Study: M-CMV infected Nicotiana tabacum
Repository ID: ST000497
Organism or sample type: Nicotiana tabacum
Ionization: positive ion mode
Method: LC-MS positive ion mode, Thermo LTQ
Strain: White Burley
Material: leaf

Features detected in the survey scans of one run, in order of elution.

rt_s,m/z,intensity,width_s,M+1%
172,260.1,2.2e4,2,-
172,742.6,1.9e4,4,43
172,297.2,1.8e4,3,-
172,187.1,3.8e4,12,-
172,281.2,1.4e4,11,-
172,472.8,1.4e4,4,-
173,600.5,6.3e4,2,33
173,86.3,2.4e4,4,-
173,179.2,2.3e4,5,-
173,364.3,2.0e4,3,-
173,440.2,1.9e4,4,-
173,441.2,1.8e4,3,-
173,726.5,1.3e4,3,-
174,218.1,3.3e4,6,-
174,178.1,2.2e4,3,-
174,227.1,1.4e4,12,-
174,395.3,1.3e4,9,-
174,489.2,1.3e4,4,-
174,222.1,5.4e4,2,-
174,705.4,3.5e4,2,36
174,416.4,2.2e4,2,-
174,223.1,2.1e4,8,-
174,230.1,2.1e4,3,-
174,286.3,2.0e4,5,-
174,425.3,1.6e4,3,-
174,326.1,1.3e4,3,-
174,284.3,1.3e4,4,-
175,166.1,5.8e4,3,-
175,317.3,2.6e4,2,-
175,667.4,1.7e4,6,-
175,217.1,6.8e4,2,-
176,215.1,3.1e4,2,-
176,662.2,2.6e4,9,41
176,240.0,2.4e4,2,-
176,239.2,1.4e4,10,-
176,445.3,5.2e4,2,29
176,423.2,4.5e4,3,26
176,368.2,1.5e4,3,-
177,582.5,1.5e4,3,-
177,365.2,4.7e4,2,21
177,404.3,4.3e4,4,29
177,360.3,2.2e4,3,-
178,295.3,4.2e4,14,-
178,399.2,4.1e4,2,-
178,415.5,1.6e4,5,-
178,124.0,6.9e4,12,-
178,263.1,2.1e4,2,-
178,400.4,1.8e4,6,-
178,375.2,2.8e4,3,-
179,431.4,3.2e4,3,36
179,601.6,2.1e4,8,-
179,289.8,1.7e4,5,-
179,495.1,1.4e4,9,-
179,381.4,1.3e4,3,-
179,376.2,1.3e4,8,-
179,277.5,4.8e4,2,-
179,275.3,3.6e4,4,-
179,628.9,3.5e4,2,63
179,476.7,2.0e4,1,-
179,578.8,1.7e4,4,-
179,588.0,1.6e4,2,-
179,786.0,1.5e4,1,-
179,789.0,1.4e4,2,76
179,328.1,1.3e4,4,-
179,380.0,1.3e4,2,-
180,318.8,5.2e4,2,-
180,523.8,4.4e4,2,47
180,626.9,3.0e4,2,23
180,274.5,2.8e4,2,-
180,82.2,2.7e4,1,-
180,510.8,2.5e4,2,-
180,512.8,1.9e4,2,30
180,360.7,1.4e4,2,-
180,521.9,4.3e4,3,49
180,374.3,3.0e4,3,-
180,211.2,2.7e4,4,-
180,347.5,2.6e4,6,-
180,628.3,2.3e4,3,-
180,253.2,2.2e4,2,-
180,432.1,1.7e4,2,-
180,575.0,1.5e4,4,-
180,509.2,1.5e4,4,-
180,593.9,1.3e4,3,-
180,216.2,3.6e4,2,-
180,346.2,2.2e4,2,-
180,567.6,1.6e4,2,57
180,575.8,1.4e4,4,-
180,546.7,1.4e4,3,-
181,387.1,4.7e4,3,-
181,580.5,3.0e4,4,44
181,409.4,2.7e4,3,-
181,388.2,2.1e4,5,-
181,404.3,1.8e4,5,-
181,762.6,1.7e4,2,-
181,410.4,1.6e4,4,-
181,464.3,1.4e4,3,-
181,430.3,1.4e4,3,-
181,386.2,1.4e4,2,-
181,535.5,1.3e4,5,-
181,436.2,1.3e4,3,-
182,105.2,5.3e4,3,-
182,517.8,2.9e4,7,-
182,389.3,2.5e4,2,-
182,568.1,2.2e4,4,57
182,281.2,1.8e4,9,-
182,195.1,6.7e4,7,-
182,414.1,5.3e4,3,-
182,142.0,5.2e4,2,-
182,212.2,5.2e4,2,-
182,519.2,4.5e4,2,36
182,413.2,4.1e4,3,-
182,392.1,4.0e4,2,35
182,553.8,3.5e4,2,-
182,559.4,2.5e4,2,-
182,143.1,2.3e4,11,-
182,313.1,2.2e4,2,-
182,314.1,1.8e4,3,-
182,329.3,1.6e4,3,-
182,440.4,1.4e4,2,-
182,477.9,1.3e4,7,-
182,552.8,1.3e4,3,-
182,295.8,4.3e4,13,-
182,505.4,4.2e4,4,33
182,454.3,4.0e4,2,30
182,330.2,2.4e4,2,-
182,518.2,1.9e4,3,-
182,446.4,1.5e4,3,-
182,352.2,1.5e4,12,-
182,326.3,1.3e4,3,-
183,411.3,5.5e4,2,28
183,405.5,5.1e4,2,-
183,260.1,3.5e4,3,-
183,354.3,1.5e4,3,-
183,209.2,3.6e4,4,-
183,517.4,2.1e4,4,-
183,501.1,1.7e4,5,-
183,532.0,1.5e4,7,-
183,131.0,1.4e4,13,-
184,443.5,6.7e4,2,23
184,225.2,1.8e4,4,-
184,337.0,1.4e4,5,-
184,463.0,1.4e4,5,-
184,256.2,2.2e4,5,-
184,252.2,1.8e4,4,-
184,375.2,1.4e4,3,-
184,616.3,1.3e4,7,-
185,138.0,6.1e4,2,-
185,162.1,4.4e4,2,-
185,370.1,3.6e4,2,-
185,497.4,2.2e4,4,43
185,307.3,1.6e4,2,-
185,145.1,2.3e4,12,-
185,495.6,2.1e4,4,-
185,497.6,1.9e4,4,49
185,129.1,1.8e4,12,-
185,383.4,1.3e4,2,-
186,176.1,2.0e4,13,-
186,262.2,1.3e4,2,-
186,92.2,3.9e4,11,-
187,736.2,6.7e4,3,40
187,182.0,6.0e4,3,-
187,743.7,2.0e4,3,-
187,768.3,1.3e4,4,-
187,500.2,4.7e4,8,29
187,223.2,2.3e4,5,-
187,506.5,1.3e4,4,-
188,487.2,2.2e4,5,-
188,133.0,2.0e4,13,-
188,271.2,1.7e4,3,-
188,418.2,1.6e4,3,-
188,346.3,4.1e4,2,-
188,347.4,3.1e4,2,-
188,282.2,1.7e4,2,-
188,417.4,1.5e4,3,-
188,423.2,4.8e4,2,24
188,442.4,2.2e4,2,-
188,535.8,2.0e4,4,-
188,596.4,1.8e4,3,32
188,568.0,1.8e4,5,-
189,201.1,6.9e4,3,-
189,400.4,2.3e4,4,-
189,405.2,1.5e4,5,-
189,257.1,4.7e4,2,28
189,340.2,1.6e4,4,-
189,294.3,1.5e4,7,-
190,559.4,4.7e4,2,35
190,356.1,2.4e4,2,-
190,345.3,1.7e4,4,-
190,748.5,1.6e4,2,69
190,578.9,1.3e4,5,-
190,238.3,7.0e4,2,-
190,536.3,3.2e4,4,-
190,432.2,3.0e4,2,45
190,554.0,2.5e4,3,-
191,371.2,1.6e4,2,-
191,487.4,1.8e4,4,-
191,620.2,1.7e4,3,-
191,366.3,1.3e4,3,-
192,436.7,4.3e4,4,40
192,600.4,4.2e4,5,-
192,193.1,3.7e4,2,-
192,452.7,1.8e4,2,-
192,555.2,1.4e4,2,-
192,379.2,1.6e4,5,-
192,453.4,1.5e4,2,-
192,354.3,1.4e4,2,-
192,710.6,1.4e4,2,-
192,332.3,1.7e4,5,-
193,262.2,3.6e4,2,-
193,313.3,2.1e4,2,-
193,511.7,1.5e4,5,-
193,171.1,4.5e4,3,-
193,538.1,2.9e4,2,40
193,140.1,2.2e4,2,-
193,155.1,1.6e4,21,-
193,888.0,1.5e4,2,-
193,726.5,1.4e4,2,-
193,447.5,1.3e4,2,-
194,448.3,3.5e4,2,-
194,156.1,3.3e4,2,-
194,348.2,2.5e4,3,-
194,470.9,2.4e4,2,-
194,298.2,2.4e4,3,-
194,871.7,2.1e4,2,-
194,303.4,1.8e4,4,-
194,516.6,2.9e4,4,-
194,359.3,1.8e4,3,-
194,700.2,2.9e4,2,-
195,210.1,6.0e4,3,-
195,347.4,3.0e4,2,-
195,577.6,1.6e4,3,-
195,346.3,1.5e4,5,-
195,496.6,1.4e4,3,-
195,630.8,4.6e4,3,40
195,190.1,2.3e4,9,-
195,492.1,2.1e4,2,47
195,604.0,2.0e4,2,-
195,497.4,1.6e4,2,-
195,778.6,1.4e4,3,-
195,249.1,1.3e4,9,-
196,423.2,3.3e4,3,34
196,231.1,3.1e4,2,-
196,518.7,2.3e4,4,-
196,434.3,1.6e4,4,-
196,228.2,1.6e4,3,-
196,500.4,1.5e4,5,-
196,368.5,1.3e4,3,-
196,172.1,4.9e4,4,-
196,189.1,4.1e4,6,-
196,286.4,2.6e4,7,-
196,945.4,2.4e4,3,-
196,115.1,1.8e4,13,-
197,296.1,4.0e4,4,-
197,520.4,3.9e4,2,31
197,297.2,1.9e4,4,-
197,535.9,1.4e4,5,-
197,440.2,1.4e4,3,-
197,540.1,4.9e4,2,35
197,295.4,6.4e4,3,-
197,268.1,5.9e4,3,25
197,240.0,4.7e4,2,-
197,458.5,2.9e4,2,-
197,160.1,2.8e4,19,-
197,503.1,2.5e4,3,-
197,257.2,2.4e4,3,-
197,273.2,1.7e4,3,-
197,525.5,1.7e4,3,-
197,519.6,1.6e4,9,-
197,349.5,1.5e4,1,-
197,341.1,1.5e4,2,-
197,453.2,1.4e4,3,-
197,404.3,1.4e4,3,-
197,403.5,1.3e4,3,-
198,218.4,7.1e4,2,-
198,159.1,6.9e4,2,-
198,481.3,4.0e4,2,29
198,487.0,3.8e4,5,-
198,438.3,2.1e4,3,-
198,292.3,2.0e4,4,-
198,251.0,1.6e4,3,-
198,350.2,1.5e4,2,-
198,533.8,1.4e4,2,-
198,457.8,1.3e4,4,-
198,644.2,1.9e4,2,40
198,380.2,1.3e4,4,-
199,462.4,3.8e4,3,-
199,488.4,1.3e4,7,-
199,247.2,4.8e4,2,28
199,374.3,3.1e4,2,-
199,207.1,2.3e4,3,-
199,463.4,2.2e4,3,-
199,222.1,2.1e4,5,-
200,343.3,5.4e4,2,-
200,105.1,4.6e4,16,-
200,390.5,2.2e4,2,-
200,406.2,1.5e4,5,-
200,676.4,1.3e4,5,42
200,307.2,1.9e4,4,-
200,676.0,1.3e4,3,42
201,364.3,5.6e4,2,27
201,302.2,4.5e4,4,-
201,233.4,2.9e4,3,-
201,726.3,1.7e4,4,-
201,315.3,1.8e4,3,-
202,238.2,2.1e4,2,-
202,294.4,1.8e4,3,-
202,642.3,6.7e4,2,41
202,647.4,4.9e4,2,20
202,129.1,2.2e4,17,-
202,427.4,1.6e4,3,-
202,447.5,1.3e4,5,-
202,494.6,1.3e4,4,-
203,564.4,4.1e4,2,31
203,268.1,3.6e4,2,-
203,273.3,1.7e4,2,-
203,471.3,1.3e4,3,-
203,343.2,3.1e4,2,-
203,429.6,2.2e4,2,-
203,178.1,2.1e4,4,-
203,230.2,1.4e4,14,-
203,436.8,1.4e4,4,-
204,229.1,2.4e4,3,-
204,426.4,2.0e4,1,-
204,431.3,1.9e4,4,-
204,337.1,1.6e4,8,-
204,463.5,2.0e4,3,-
204,538.1,3.1e4,3,-
204,535.9,3.1e4,3,43
204,104.0,2.7e4,66,-
204,458.2,2.5e4,3,-
204,329.4,1.7e4,4,-
204,357.3,1.6e4,3,-
204,541.4,1.3e4,3,-
205,552.1,1.6e4,3,49
205,535.5,1.4e4,6,-
205,838.7,1.4e4,4,-
205,837.7,1.4e4,4,-
206,298.1,7.0e4,2,31
206,303.4,6.7e4,3,-
206,718.2,4.4e4,2,-
206,295.3,4.2e4,10,-
206,271.3,3.3e4,2,-
206,344.4,3.2e4,4,37
206,426.7,3.1e4,4,31
206,194.1,2.5e4,15,-
206,216.1,2.2e4,12,-
206,114.1,2.1e4,22,-
206,232.0,1.8e4,15,-
206,244.1,1.7e4,10,-
206,401.1,1.6e4,2,-
206,869.8,1.3e4,3,66
206,272.2,3.5e4,3,-
206,459.6,2.5e4,2,30
206,80.2,1.9e4,6,-
206,370.3,1.4e4,5,-
206,311.8,1.3e4,4,-
207,174.1,2.3e4,10,-
207,211.1,2.1e4,4,-
207,443.6,2.1e4,5,-
207,498.2,1.9e4,3,-
207,688.3,1.9e4,2,-
207,873.4,1.6e4,3,-
207,89.2,1.4e4,10,-
207,124.0,6.6e4,18,-
207,161.0,3.7e4,22,-
207,258.1,3.2e4,4,-
207,223.2,3.0e4,3,-
207,498.4,2.5e4,3,-
207,224.1,2.2e4,7,-
207,284.3,2.0e4,3,-
207,157.1,2.0e4,14,-
207,300.3,2.0e4,3,-
207,389.4,1.8e4,4,-
207,263.2,1.6e4,3,-
207,393.3,1.4e4,5,-
207,100.0,1.3e4,23,-
207,241.1,3.4e4,2,-
207,119.0,2.2e4,30,-
207,130.0,1.9e4,17,-
207,491.5,1.8e4,3,-
207,381.3,1.7e4,4,-
207,347.2,1.7e4,5,-
207,390.6,1.4e4,6,-
207,496.7,1.4e4,2,-
208,219.1,5.2e4,3,-
208,192.1,4.8e4,3,-
208,358.9,4.0e4,3,-
208,228.2,3.2e4,3,-
208,187.0,3.0e4,22,-
208,242.2,2.5e4,3,-
208,148.0,2.4e4,20,-
208,191.1,2.0e4,11,-
208,193.1,1.7e4,6,-
208,257.0,1.5e4,3,-
208,388.1,1.4e4,6,-
208,194.3,3.2e4,3,-
208,86.3,3.0e4,7,-
208,608.5,2.9e4,3,-
208,313.4,2.8e4,3,-
208,146.1,2.8e4,4,-
